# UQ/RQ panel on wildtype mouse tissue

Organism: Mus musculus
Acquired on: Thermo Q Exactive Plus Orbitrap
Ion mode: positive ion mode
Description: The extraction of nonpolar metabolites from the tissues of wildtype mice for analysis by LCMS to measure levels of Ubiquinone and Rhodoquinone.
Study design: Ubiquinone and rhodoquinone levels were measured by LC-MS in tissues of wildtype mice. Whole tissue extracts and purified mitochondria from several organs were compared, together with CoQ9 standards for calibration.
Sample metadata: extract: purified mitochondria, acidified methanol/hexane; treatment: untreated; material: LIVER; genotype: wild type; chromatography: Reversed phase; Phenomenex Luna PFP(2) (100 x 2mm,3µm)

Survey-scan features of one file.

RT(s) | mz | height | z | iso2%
518 | 788.895 | 2.3e4 | - | -
518 | 786.480 | 5.2e4 | - | -
518 | 732.554 | 2.1e4 | - | -
518 | 945.725 | 1.8e4 | - | -
519 | 811.589 | 2.2e4 | - | -
519 | 915.688 | 2.4e4 | - | -
519 | 870.716 | 2.1e4 | - | -
519 | 601.466 | 1.9e4 | - | -
519 | 723.513 | 2.3e4 | - | -
520 | 796.529 | 1.9e4 | - | -
520 | 879.609 | 2.1e4 | - | -
520 | 727.460 | 2.0e4 | - | -
521 | 635.463 | 3.1e4 | - | -
521 | 780.551 | 2.0e4 | - | -
522 | 710.510 | 2.0e4 | - | -
522 | 787.504 | 2.4e4 | - | -
522 | 645.506 | 1.8e4 | - | -
522 | 732.555 | 2.3e4 | - | -
522 | 870.717 | 2.9e4 | - | -
522 | 924.759 | 2.6e4 | - | -
522 | 945.723 | 2.3e4 | - | -
522 | 925.745 | 2.1e4 | - | -
522 | 835.575 | 2.0e4 | - | -
522 | 899.745 | 1.9e4 | - | -
523 | 834.597 | 1.9e4 | - | -
524 | 661.503 | 2.2e4 | 1 | -
524 | 790.535 | 1.8e4 | - | -
524 | 810.587 | 2.9e4 | 1 | -
524 | 871.729 | 2.3e4 | - | -
525 | 758.574 | 2.4e4 | - | -
525 | 865.673 | 2.4e4 | 1 | -
525 | 808.612 | 1.9e4 | - | -
525 | 907.675 | 4.5e4 | 1 | -
525 | 935.708 | 3.9e4 | 1 | -
525 | 937.719 | 3.5e4 | - | -
525 | 701.403 | 3.3e4 | 1 | -
525 | 885.696 | 2.9e4 | - | -
525 | 915.693 | 2.7e4 | 1 | -
525 | 881.642 | 2.6e4 | 1 | -
525 | 924.758 | 2.2e4 | - | -
